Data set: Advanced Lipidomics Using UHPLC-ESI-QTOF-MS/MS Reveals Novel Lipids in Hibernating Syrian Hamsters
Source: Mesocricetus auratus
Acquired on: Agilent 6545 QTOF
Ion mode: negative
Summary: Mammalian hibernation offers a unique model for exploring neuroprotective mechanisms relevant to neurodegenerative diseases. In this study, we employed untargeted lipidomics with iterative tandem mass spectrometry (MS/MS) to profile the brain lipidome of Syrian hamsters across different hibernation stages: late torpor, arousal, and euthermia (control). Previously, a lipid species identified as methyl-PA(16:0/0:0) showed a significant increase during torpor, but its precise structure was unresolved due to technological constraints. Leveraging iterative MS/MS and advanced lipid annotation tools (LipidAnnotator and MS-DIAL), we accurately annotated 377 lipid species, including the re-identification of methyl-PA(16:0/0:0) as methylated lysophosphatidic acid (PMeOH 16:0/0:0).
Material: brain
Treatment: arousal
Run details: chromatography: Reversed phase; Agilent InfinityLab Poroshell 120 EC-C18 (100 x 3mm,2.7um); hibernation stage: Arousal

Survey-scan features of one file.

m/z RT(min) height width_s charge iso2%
875.721 12.37 1.2e3 4 - -
1519.960 12.37 1.1e3 3 1 -
1443.929 12.37 8.3e2 2 1 -
996.732 12.37 8.0e2 2 - -
668.618 12.38 1.2e3 13 - -
433.317 12.38 1.1e3 82 - -
242.965 12.38 1.0e3 89 - -
445.254 12.38 8.4e2 9 - -
315.074 12.38 7.9e2 3 - -
138.019 12.38 7.8e2 22 - -
1016.803 12.39 8.6e2 5 - -
892.639 12.39 7.8e2 3 - -
594.553 12.39 7.0e2 21 - -
1447.962 12.40 2.5e3 3 1 47
639.558 12.40 1.6e3 4 - -
1469.944 12.40 1.5e3 3 1 -
1042.818 12.40 7.6e2 2 - -
665.572 12.40 4.7e3 4 1 -
667.543 12.40 2.4e3 4 1 43
641.528 12.40 1.0e3 4 - -
117.018 12.40 8.3e2 5 - -
1495.959 12.41 1.3e3 6 1 -
483.304 12.41 1.1e3 56 - -
309.278 12.41 8.3e2 6 - -
551.009 12.42 2.9e3 6 - -
1473.977 12.42 1.8e3 6 1 -
772.657 12.42 1.2e3 5 - -
659.537 12.43 3.2e3 3 1 44
685.554 12.43 2.0e3 4 1 45
457.275 12.43 1.6e3 68 - -
796.701 12.43 1.2e3 3 1 -
799.676 12.43 1.0e3 4 - -
737.683 12.43 7.1e2 3 - -
735.613 12.44 3.2e3 3 1 -
1523.988 12.44 9.3e2 6 1 -
505.497 12.44 8.3e2 3 - -
387.217 12.44 7.2e2 9 - -
722.663 12.45 1.1e3 5 - -
255.196 12.45 9.2e2 27 - -
1423.960 12.45 7.5e2 2 1 -
898.733 12.45 6.9e2 2 - -
718.589 12.45 4.4e3 143 - -
331.035 12.45 7.1e2 9 - -
672.604 12.45 6.8e2 3 - -
695.481 12.45 6.8e2 6 - -
766.691 12.46 1.6e3 4 1 -
737.637 12.46 1.5e3 4 - -
699.625 12.46 1.4e3 4 1 -
127.054 12.46 8.1e2 16 - -
769.668 12.46 7.4e2 5 - -
734.666 12.47 4.5e3 3 1 24
992.803 12.47 2.4e3 3 1 29
666.639 12.48 3.0e3 4 1 -
719.590 12.48 2.0e3 47 - -
966.788 12.48 1.5e3 3 1 -
692.654 12.48 9.2e2 5 - -
824.658 12.48 8.9e2 8 - -
856.723 12.49 3.6e3 3 1 -
746.641 12.49 2.2e3 4 1 35
648.629 12.49 1.9e3 3 1 -
773.661 12.49 1.9e3 4 1 -
770.684 12.49 1.5e3 6 1 -
892.700 12.49 1.1e3 3 1 67
916.744 12.49 1.0e3 2 - -
885.702 12.49 9.7e2 3 - -
798.637 12.49 9.1e2 2 - -
762.622 12.50 3.7e3 3 1 -
743.649 12.50 1.8e3 4 1 -
1499.992 12.50 1.6e3 4 1 50
716.628 12.50 1.2e3 4 - -
741.637 12.50 8.4e2 5 - -
680.653 12.50 7.5e2 2 - -
795.659 12.50 7.0e2 5 - -
859.686 12.50 1.7e3 3 1 -
1521.976 12.50 1.2e3 3 1 -
828.648 12.50 7.8e2 3 - -
217.002 12.51 3.1e3 106 - -
288.994 12.51 7.2e2 61 - -
259.998 12.51 7.0e2 10 - -
744.624 12.52 7.8e2 4 - -
306.994 12.52 7.6e2 5 - -
383.174 12.52 6.7e2 28 - -
635.597 12.53 1.1e3 13 - -
420.302 12.53 6.9e2 15 - -
1449.978 12.54 2.3e3 4 1 -
389.274 12.54 1.9e3 4 - -
1471.959 12.54 1.5e3 3 1 -
1553.963 12.54 6.8e2 2 - -
1104.819 12.55 8.2e2 2 1 -
743.618 12.55 9.6e2 4 - -
445.254 12.55 8.2e2 61 - -
704.576 12.55 6.7e2 10 - -
1475.993 12.56 2.2e3 4 1 41
1497.975 12.56 1.5e3 3 1 -
471.280 12.56 1.2e3 54 - -
583.545 12.57 8.8e2 2 - -
1399.962 12.57 8.6e2 3 1 -
1422.948 12.57 7.4e2 2 - -
482.297 12.58 2.0e3 60 - -
101.001 12.58 9.8e2 3 - -
723.613 12.59 1.0e3 4 - -
582.379 12.59 7.6e2 4 - -
697.601 12.59 6.7e2 4 - -
1425.978 12.60 1.7e3 3 1 40
493.338 12.60 1.5e3 153 - -
1447.959 12.60 1.2e3 3 1 -
139.005 12.60 8.2e2 27 - -
736.679 12.60 7.5e2 10 - -
117.018 12.60 6.9e2 8 - -
780.707 12.61 2.7e3 5 1 -
450.330 12.61 1.9e3 196 - -
686.620 12.61 1.2e3 4 - -
764.638 12.61 1.2e3 3 - -
783.684 12.61 1.1e3 5 1 -
194.081 12.61 7.1e2 24 - -
713.641 12.62 2.4e3 3 1 -
1451.992 12.62 1.2e3 4 1 -
756.662 12.62 1.0e3 9 - -
1080.817 12.62 8.6e2 2 - -
1474.978 12.62 7.3e2 2 - -
442.035 12.62 7.0e2 10 - -
724.680 12.63 2.9e3 4 - -
807.670 12.63 2.4e3 10 1 29
787.677 12.63 1.2e3 5 1 -
760.657 12.63 1.1e3 8 - -
692.655 12.63 1.1e3 5 - -
757.666 12.64 3.1e3 4 1 -
730.644 12.64 2.2e3 4 1 41
680.654 12.64 1.3e3 3 1 -
722.665 12.65 2.9e3 4 1 -
389.288 12.65 1.1e3 23 - -
725.642 12.65 1.0e3 4 - -
610.969 12.65 8.6e2 25 - -
695.671 12.65 7.0e2 4 - -
1502.005 12.65 7.0e2 7 1 -
698.620 12.65 7.0e2 3 - -
430.016 12.65 6.6e2 6 - -
983.018 12.65 2.7e3 3 - -
418.325 12.66 8.8e2 20 - -
446.974 12.66 7.0e2 4 - -
299.257 12.67 1.2e3 10 - -
1020.837 12.68 8.6e2 4 - -
633.458 12.68 8.3e2 41 - -
223.081 12.68 7.5e2 27 - -
461.334 12.69 7.8e2 85 - -
591.024 12.69 7.5e2 10 - -
731.006 12.69 6.7e2 13 - -
693.603 12.70 4.5e3 4 1 15
719.613 12.70 3.6e3 5 1 19
994.820 12.70 1.3e3 3 1 -
669.558 12.70 8.9e2 3 - -
420.303 12.70 6.7e2 11 - -
684.587 12.70 8.6e2 10 - -
821.686 12.71 1.9e3 10 - -
649.612 12.71 9.4e2 9 - -
900.944 12.72 9.1e2 23 - -
567.003 12.72 6.9e2 16 - -
1499.991 12.73 8.9e2 3 1 -
711.614 12.74 2.7e3 4 1 -
1478.006 12.74 1.1e3 7 1 -
763.646 12.74 1.0e3 3 1 -
446.965 12.74 9.4e2 35 - -
157.086 12.74 8.0e2 22 - -
737.629 12.75 3.0e3 5 1 17
313.167 12.75 1.1e3 43 - -
225.994 12.75 6.7e2 7 - -
494.339 12.75 6.7e2 25 - -
1024.040 12.75 2.5e3 356 - -
127.075 12.75 7.0e2 46 - -
794.723 12.76 1.1e3 5 1 -
513.290 12.76 6.8e2 11 - -
443.257 12.77 1.3e3 57 - -
724.681 12.78 3.8e3 5 1 15
1427.993 12.78 1.9e3 3 1 37
1449.975 12.78 1.1e3 4 1 52
173.080 12.78 7.5e2 3 - -
449.327 12.79 4.7e3 349 - -
768.707 12.79 4.4e3 5 1 -
774.673 12.79 1.7e3 5 - -
771.682 12.79 1.4e3 6 1 -
798.716 12.79 1.3e3 4 - -
744.660 12.79 1.1e3 5 1 44
1454.009 12.80 2.0e3 3 1 45
801.692 12.80 1.3e3 6 1 -
1475.991 12.80 1.2e3 3 1 -
822.688 12.80 1.2e3 13 - -
186.113 12.80 6.7e2 29 - -
890.701 12.80 2.7e3 4 1 -
694.670 12.80 1.8e3 4 1 -
708.684 12.80 7.6e2 4 - -
736.681 12.81 2.9e3 4 1 -
739.655 12.81 8.5e2 4 - -
789.626 12.82 1.1e3 145 - -
498.992 12.84 7.7e2 18 - -
263.011 12.85 9.6e2 8 - -
169.086 12.85 7.4e2 4 - -
181.991 12.85 7.2e2 19 - -
1030.011 12.85 6.9e2 37 - -
421.202 12.85 1.5e3 349 - -
849.718 12.86 9.0e2 24 1 -
180.014 12.86 8.2e2 24 - -
238.073 12.86 8.1e2 52 - -
607.567 12.86 6.8e2 6 - -
1008.844 12.87 1.0e3 4 1 -
676.995 12.87 6.7e2 9 - -
577.037 12.88 7.2e2 9 - -
199.006 12.89 7.9e2 115 - -
704.985 12.89 7.4e2 18 - -
442.036 12.90 6.8e2 9 - -
663.628 12.90 9.0e2 5 - -
868.001 12.91 1.1e3 351 - -
1034.860 12.91 9.9e2 10 1 -
725.631 12.91 8.8e2 8 - -
828.979 12.91 7.1e2 34 - -
784.693 12.92 6.7e2 5 - -
835.702 12.93 1.4e3 18 - -
811.714 12.93 8.2e2 5 - -
808.738 12.94 1.7e3 6 1 -
422.996 12.94 8.5e2 36 - -
239.127 12.94 7.2e2 215 - -
552.029 12.95 7.9e2 31 - -
788.690 12.95 7.6e2 4 - -
812.727 12.95 7.0e2 5 - -
665.246 12.95 6.9e2 13 - -
720.685 12.95 6.9e2 3 - -
785.698 12.95 2.9e3 5 1 -
758.677 12.95 2.1e3 5 1 34
741.672 12.95 1.5e3 5 1 -
619.032 12.95 1.3e3 219 - -
836.702 12.95 1.2e3 9 1 -
714.651 12.95 1.2e3 3 1 40
783.683 12.95 7.6e2 3 - -
965.998 12.96 1.1e3 17 - -
722.700 12.96 1.1e3 5 1 -
169.085 12.96 8.8e2 18 - -
708.686 12.96 8.1e2 3 - -
194.081 12.96 7.4e2 40 - -
753.566 12.97 1.7e3 92 - -
750.696 12.97 1.0e3 5 - -
455.026 12.97 8.8e2 260 - -
1478.006 12.99 8.5e2 4 1 60
580.996 12.99 7.8e2 170 - -
352.211 12.99 6.7e2 12 - -
1456.025 13.00 1.2e3 4 1 52
483.310 13.00 7.3e2 4 - -
591.024 13.00 8.1e2 36 - -
876.813 13.01 1.2e3 5 1 -
181.990 13.01 7.0e2 4 - -
721.633 13.02 1.1e3 6 - -
860.770 13.02 7.0e2 2 - -
325.148 13.04 6.7e2 6 - -
566.026 13.05 7.0e2 5 - -
142.019 13.07 4.1e3 351 - -
319.015 13.07 1.3e3 309 - -
836.770 13.08 8.0e2 3 - -
259.998 13.08 6.7e2 23 - -
739.646 13.09 1.4e3 6 1 -
481.025 13.09 1.1e3 196 - -
341.198 13.10 1.1e3 111 - -
521.529 13.10 4.7e3 6 1 -
809.580 13.10 1.1e3 67 - -
864.801 13.10 9.8e2 5 - -
765.659 13.10 8.4e2 4 - -
446.965 13.11 9.0e2 6 - -
755.687 13.11 8.3e2 8 - -
138.018 13.11 7.6e2 65 - -
663.001 13.12 7.7e2 62 - -
225.993 13.12 7.1e2 14 - -
752.712 13.13 4.0e3 5 1 13
563.026 13.13 7.6e2 25 - -
799.713 13.14 1.3e3 6 1 -
772.694 13.14 8.6e2 8 - -
446.979 13.14 6.7e2 6 - -
796.738 13.15 3.9e3 6 1 19
1063.893 13.15 1.5e3 10 - -
764.712 13.15 1.6e3 8 1 -
501.241 13.15 1.2e3 173 - -
381.232 13.15 8.2e2 42 - -
1088.905 13.17 1.4e3 5 1 -
567.000 13.17 7.5e2 7 - -
419.238 13.18 1.8e3 190 - -
180.014 13.18 7.5e2 6 - -
591.019 13.18 7.3e2 6 - -
157.086 13.18 7.1e2 19 - -
305.056 13.20 1.0e3 18 - -
470.300 13.20 9.3e2 15 - -
416.988 13.20 7.8e2 328 - -
854.993 13.20 6.7e2 31 - -
199.096 13.21 6.8e2 24 - -
265.146 13.22 3.5e3 367 - -
1062.890 13.22 2.0e3 10 - -
317.019 13.23 9.1e2 90 - -
720.589 13.23 7.9e2 91 - -
877.796 13.24 1.6e3 6 1 -
118.040 13.24 8.7e2 14 - -
890.700 13.24 7.7e2 41 - -
861.675 13.25 1.6e3 3 1 -
482.297 13.25 1.5e3 63 - -
422.996 13.26 8.0e2 13 - -
753.661 13.26 8.0e2 13 1 -
397.225 13.26 7.3e2 42 - -
1036.875 13.27 1.9e3 9 1 35
331.035 13.28 1.2e3 69 - -
836.769 13.28 7.2e2 10 - -
359.030 13.29 3.4e3 350 - -
241.216 13.29 2.9e3 411 - -
832.931 13.30 6.8e2 12 - -
253.216 13.30 1.1e3 147 - -
495.040 13.30 1.1e3 187 - -
742.682 13.30 1.1e3 6 - -
769.702 13.31 1.3e3 7 - -
591.024 13.31 9.1e2 16 - -
787.712 13.32 7.6e2 5 - -
535.545 13.33 3.1e3 7 1 -
785.666 13.33 1.8e3 5 1 -
485.001 13.33 1.7e3 339 - -
605.022 13.33 1.7e3 81 - -
482.319 13.33 1.5e3 88 - -
1013.800 13.33 1.0e3 5 1 -
381.231 13.33 7.4e2 19 - -
862.786 13.34 1.8e3 4 1 -
813.729 13.34 1.6e3 7 1 -
750.731 13.34 8.4e2 6 1 -
770.706 13.34 6.9e2 10 - -
786.709 13.35 1.1e3 9 - -
1038.891 13.35 1.6e3 5 1 33
778.728 13.35 1.0e3 8 1 -
888.801 13.36 1.3e3 5 1 -
1065.911 13.36 1.0e3 5 - -
101.060 13.36 9.9e2 137 - -
904.843 13.37 1.7e3 7 1 36
566.995 13.37 6.8e2 3 - -
412.277 13.37 6.7e2 18 - -
181.009 13.38 7.6e2 7 - -
804.937 13.40 8.6e2 56 - -
446.962 13.40 8.3e2 19 - -
854.978 13.40 7.1e2 3 - -
313.166 13.41 1.1e3 44 - -
734.963 13.42 7.8e2 70 - -
327.182 13.43 1.3e3 164 - -
495.441 13.44 7.0e2 46 - -
117.018 13.45 9.8e2 14 - -
118.040 13.45 7.1e2 10 - -
892.832 13.46 1.1e3 8 1 -
577.024 13.46 8.8e2 8 - -
853.000 13.46 8.8e2 92 - -
828.983 13.46 7.8e2 10 - -
731.006 13.46 7.2e2 31 - -
864.800 13.47 7.8e2 7 - -
404.970 13.48 7.8e2 188 - -
910.991 13.48 6.7e2 31 - -
1038.892 13.49 1.5e3 4 1 -
767.677 13.50 7.5e2 13 - -
446.979 13.50 6.9e2 6 - -
687.023 13.51 1.1e3 190 - -
470.301 13.51 9.7e2 9 - -
783.720 13.51 8.8e2 9 - -
1064.908 13.52 1.2e3 9 - -
780.743 13.53 2.9e3 6 1 -
815.988 13.53 7.7e2 57 - -
775.973 13.53 6.9e2 42 - -
824.770 13.54 2.0e3 8 1 -
827.744 13.54 6.8e2 3 - -
118.969 13.55 1.7e3 220 - -
752.569 13.55 1.6e3 91 - -
483.307 13.55 6.8e2 31 - -
120.923 13.55 6.7e2 31 - -
792.744 13.56 1.6e3 7 1 29
227.200 13.57 2.7e3 367 - -
1090.923 13.58 9.4e2 11 1 -
185.117 13.58 7.0e2 13 - -
549.560 13.59 1.9e3 9 1 -
537.029 13.59 9.9e2 216 - -
566.027 13.60 6.8e2 4 - -
842.959 13.60 6.8e2 19 - -
404.266 13.61 6.8e2 15 - -
905.828 13.62 2.3e3 8 1 -
591.020 13.63 7.7e2 7 - -
389.029 13.64 7.6e2 66 - -
665.247 13.65 6.7e2 79 - -
818.951 13.65 6.7e2 49 - -
773.004 13.65 1.1e3 125 - -
552.030 13.65 8.4e2 38 - -
187.060 13.65 6.7e2 13 - -
1015.817 13.66 2.1e3 5 1 -
870.968 13.66 6.9e2 10 - -
907.847 13.67 8.6e2 9 - -
557.176 13.68 6.7e2 9 - -
788.964 13.69 8.1e2 23 - -
858.948 13.70 7.5e2 55 - -
797.734 13.72 8.8e2 7 - -
551.024 13.73 3.8e3 99 1 -
446.966 13.73 8.5e2 4 - -
893.792 13.73 7.2e2 3 - -
1066.922 13.73 6.8e2 22 1 -
794.759 13.74 3.9e3 10 1 21
890.816 13.74 2.7e3 4 1 -
181.991 13.74 7.7e2 17 - -
693.278 13.75 8.0e2 293 - -
841.760 13.75 7.1e2 5 - -
